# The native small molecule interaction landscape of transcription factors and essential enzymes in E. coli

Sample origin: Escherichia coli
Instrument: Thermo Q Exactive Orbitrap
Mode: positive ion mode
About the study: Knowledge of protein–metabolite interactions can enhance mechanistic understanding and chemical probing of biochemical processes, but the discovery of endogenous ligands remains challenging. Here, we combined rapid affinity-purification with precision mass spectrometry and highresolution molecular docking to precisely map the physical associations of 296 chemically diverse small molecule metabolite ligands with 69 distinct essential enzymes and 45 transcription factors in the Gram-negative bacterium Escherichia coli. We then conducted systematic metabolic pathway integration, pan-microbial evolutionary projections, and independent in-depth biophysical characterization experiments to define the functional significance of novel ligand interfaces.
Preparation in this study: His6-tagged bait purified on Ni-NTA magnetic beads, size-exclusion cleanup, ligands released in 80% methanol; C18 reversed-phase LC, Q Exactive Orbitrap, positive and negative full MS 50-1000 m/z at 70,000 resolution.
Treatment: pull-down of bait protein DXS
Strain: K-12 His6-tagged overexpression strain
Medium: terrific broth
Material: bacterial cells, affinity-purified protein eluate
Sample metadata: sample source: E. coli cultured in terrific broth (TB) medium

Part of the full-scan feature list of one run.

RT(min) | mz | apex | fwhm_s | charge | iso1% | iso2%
8.69 | 118.156 | 1.9e6 | 20 | - | - | -
8.69 | 235.332 | 1.3e6 | 19 | - | - | -
8.69 | 952.766 | 6.9e5 | 15 | - | - | -
8.69 | 688.533 | 5.0e5 | 7 | - | - | -
8.69 | 732.559 | 4.7e5 | 8 | - | - | -
8.69 | 487.392 | 4.2e5 | 5 | - | - | -
8.69 | 978.781 | 3.5e5 | 24 | - | - | -
8.69 | 194.117 | 3.2e5 | 16 | - | - | -
8.69 | 504.391 | 2.1e5 | 6 | - | - | -
8.71 | 238.245 | 5.7e5 | 20 | - | - | -
8.71 | 117.986 | 4.0e5 | 9 | - | - | -
8.73 | 644.508 | 3.4e5 | 8 | - | - | -
8.73 | 704.529 | 3.1e5 | 5 | - | - | -
8.75 | 953.769 | 3.8e5 | 22 | - | - | -
8.81 | 235.143 | 1.2e6 | 14 | - | - | -
8.81 | 238.246 | 5.3e5 | 5 | - | - | -
8.82 | 1377.093 | 2.5e5 | 30 | - | - | -
8.86 | 738.424 | 2.4e7 | 6 | 1 | 48 | 11
8.86 | 754.418 | 2.2e7 | 5 | 1 | 47 | 11
8.88 | 118.170 | 2.2e5 | 9 | - | - | -
8.90 | 118.225 | 2.8e5 | 22 | - | - | -
8.90 | 121.130 | 2.6e5 | 27 | - | - | -
8.92 | 118.088 | 2.1e6 | 28 | - | - | -
8.92 | 235.141 | 1.4e6 | 16 | - | - | -
8.92 | 235.330 | 9.9e5 | 12 | - | - | -
8.92 | 421.272 | 3.2e5 | 15 | - | - | -
8.92 | 487.404 | 2.8e5 | 21 | - | - | -
8.94 | 156.078 | 2.4e6 | 7 | - | - | -
8.94 | 503.386 | 7.5e5 | 14 | - | - | -
8.94 | 118.020 | 2.9e5 | 32 | - | - | -
8.94 | 471.410 | 2.6e5 | 14 | - | - | -
8.96 | 238.245 | 8.4e5 | 17 | - | - | -
8.96 | 166.086 | 3.7e5 | 17 | - | - | -
8.96 | 285.172 | 3.3e5 | 27 | - | - | -
8.98 | 978.781 | 1.4e6 | 34 | - | - | -
8.98 | 150.127 | 1.0e6 | 16 | - | - | -
8.98 | 118.260 | 2.6e5 | 7 | - | - | -
9.02 | 544.503 | 3.1e5 | 8 | - | - | -
9.04 | 118.156 | 2.0e6 | 15 | - | - | -
9.04 | 235.334 | 1.4e6 | 12 | - | - | -
9.04 | 321.183 | 4.8e5 | 20 | - | - | -
9.04 | 118.092 | 2.9e5 | 7 | - | - | -
9.10 | 847.678 | 2.3e5 | 9 | - | - | -
9.11 | 979.784 | 7.8e5 | 32 | - | - | -
9.13 | 140.104 | 2.6e6 | 7 | - | - | -
9.13 | 235.143 | 1.4e6 | 17 | - | - | -
9.13 | 862.670 | 1.1e6 | 37 | 1 | 24 | -
9.13 | 471.397 | 2.9e5 | 13 | - | - | -
9.19 | 861.666 | 2.0e6 | 43 | - | - | -
9.19 | 118.157 | 1.9e6 | 19 | - | - | -
9.19 | 845.671 | 1.7e6 | 36 | - | - | -
9.19 | 238.246 | 6.8e5 | 13 | - | - | -
9.19 | 980.788 | 3.1e5 | 17 | - | - | -
9.19 | 121.130 | 2.2e5 | 8 | - | - | -
9.21 | 235.335 | 1.1e6 | 14 | - | - | -
9.21 | 166.086 | 2.6e5 | 13 | - | - | -
9.25 | 118.177 | 2.1e5 | 8 | - | - | -
9.27 | 118.225 | 2.8e5 | 15 | - | - | -
9.27 | 518.406 | 1.8e5 | 13 | - | - | -
9.29 | 307.258 | 2.3e5 | 9 | - | - | -
9.31 | 118.152 | 2.6e5 | 7 | - | - | -
9.35 | 118.088 | 1.9e6 | 23 | - | - | -
9.35 | 235.140 | 1.3e6 | 28 | - | - | -
9.35 | 953.769 | 7.7e5 | 43 | 1 | 31 | -
9.35 | 421.272 | 2.9e5 | 9 | - | - | -
9.40 | 156.078 | 2.6e6 | 6 | - | - | -
9.40 | 140.104 | 2.3e6 | 7 | - | - | -
9.42 | 118.081 | 2.4e5 | 12 | - | - | -
9.46 | 240.222 | 2.8e5 | 17 | - | - | -
9.46 | 532.421 | 2.8e5 | 15 | - | - | -
9.48 | 118.157 | 1.8e6 | 6 | - | - | -
9.52 | 421.272 | 2.1e5 | 6 | - | - | -
9.56 | 222.148 | 3.2e5 | 10 | - | - | -
9.58 | 140.104 | 3.0e6 | 5 | - | - | -
9.58 | 156.078 | 2.4e6 | 6 | - | - | -
9.58 | 150.127 | 1.6e6 | 5 | - | - | -
9.58 | 118.087 | 1.4e6 | 6 | - | - | -
9.58 | 257.218 | 1.2e6 | 6 | - | - | -
9.58 | 820.660 | 8.9e5 | 50 | - | - | -
9.58 | 501.406 | 5.8e5 | 28 | - | - | -
9.60 | 155.154 | 2.8e5 | 13 | - | - | -
9.64 | 118.157 | 1.9e6 | 9 | - | - | -
9.64 | 235.332 | 1.4e6 | 38 | - | - | -
9.64 | 118.091 | 6.5e5 | 17 | - | - | -
9.71 | 313.320 | 1.3e6 | 13 | - | - | -
9.71 | 487.405 | 2.5e5 | 5 | - | - | -
9.73 | 121.130 | 2.2e5 | 9 | - | - | -
9.81 | 249.253 | 4.1e5 | 8 | - | - | -
9.81 | 118.084 | 2.1e5 | 10 | - | - | -
9.83 | 118.155 | 8.5e5 | 15 | - | - | -
9.83 | 269.186 | 2.6e5 | 8 | - | - | -
